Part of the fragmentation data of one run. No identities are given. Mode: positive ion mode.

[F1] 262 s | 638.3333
Strong (over 30%): 333.070
Medium (10 to 30%): 227.106; 245.134; 326.178; 374.182; 638.330
Weak (up to 10%): 120.083; 166.091; 199.110; 201.127; 217.134; 228.108; 327.175; 375.183; 445.255; 473.251; 491.263; 492.268

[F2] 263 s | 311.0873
Strong (over 30%): 108.047; 156.014; 156.080
Medium (10 to 30%): 92.052; 154.064; 245.108; 311.088
Weak (up to 10%): 109.049; 110.063; 125.061; 127.052; 141.056; 155.072; 157.017; 157.083; 173.062; 218.028; 230.084

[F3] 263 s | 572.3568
Strong (over 30%): 376.231; 473.286
Medium (10 to 30%): 169.137; 197.132; 217.138; 245.133; 279.176; 474.289; 572.358
Weak (up to 10%): 70.068; 120.083; 126.057; 195.116; 246.137; 342.188; 360.201; 377.234; 475.293

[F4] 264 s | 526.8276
Strong (over 30%): 70.068; 127.088; 155.084; 183.153; 342.210; 342.711; 390.738; 391.238; 404.735; 405.236; 410.260; 467.282
Medium (10 to 30%): 211.147; 240.164; 313.698; 331.199; 342.244; 356.208

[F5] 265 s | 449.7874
Strong (over 30%): 70.067; 86.098; 116.073; 120.083; 142.101; 171.154; 195.117; 217.139; 245.134; 342.190; 413.240; 430.267
Medium (10 to 30%): 126.057; 169.110; 214.135; 358.219; 427.278; 431.273

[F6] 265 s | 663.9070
Strong (over 30%): 185.169; 213.163; 312.236; 365.224; 608.392; 622.040
Medium (10 to 30%): 136.080; 214.167; 217.138; 235.149; 244.171; 337.229; 426.759; 609.360; 609.391; 623.044
Weak (up to 10%): 155.083; 245.133

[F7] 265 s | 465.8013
Strong (over 30%): 110.072; 130.052; 147.079; 183.154; 211.149; 223.159; 251.155; 461.294
Medium (10 to 30%): 86.098; 120.083; 178.138; 191.122; 206.132; 252.158; 260.165; 308.202; 324.235; 462.302

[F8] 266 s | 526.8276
Strong (over 30%): 70.068; 127.089; 155.085; 183.153; 342.210; 342.712; 390.738; 391.239; 404.736; 405.237; 410.259; 467.284
Medium (10 to 30%): 86.098; 211.147; 240.164; 313.699; 331.197; 356.208

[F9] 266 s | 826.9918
Strong (over 30%): 136.077; 213.164; 244.134; 245.135; 517.318; 826.993
Medium (10 to 30%): 185.169; 217.138; 365.225; 376.231; 517.819; 639.381; 639.880; 640.381; 669.407; 720.912; 721.415; 721.917

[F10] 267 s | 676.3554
Strong (over 30%): 263.144
Medium (10 to 30%): 104.055; 120.084; 226.160; 264.148; 376.180; 676.351
Weak (up to 10%): 70.068; 166.088; 169.138; 181.099; 201.111; 213.126; 217.136; 229.104; 245.133; 326.175; 389.226

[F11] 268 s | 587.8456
Strong (over 30%): 86.099; 129.104; 244.100
Medium (10 to 30%): 157.101; 200.143; 228.139; 322.197; 357.187; 358.142; 435.280; 548.370
Weak (up to 10%): 175.122; 183.115; 216.102; 253.174; 270.188; 305.166; 471.231

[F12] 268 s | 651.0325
Strong (over 30%): 120.083; 217.138; 219.153; 227.107; 247.149
Medium (10 to 30%): 141.105; 169.101; 199.111; 220.157; 245.134; 248.153; 326.179
Weak (up to 10%): 121.088; 129.105; 316.172; 318.190; 544.971; 545.307

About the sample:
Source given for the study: food fermentation metagenome
Acquired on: maXis
Preparation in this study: Standard ethanol extraction; C18 reversed-phase UHPLC on a Bruker maXis Impact, positive polarity LC-MS/MS.
Food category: Cheese_buffalo_curd
Material: sarro di bufala cheese
Method: C18 RP-UHPLC, positive, maXis Impact
Extract: ethanol
Project: GFOP - Food - Plate7 cheese
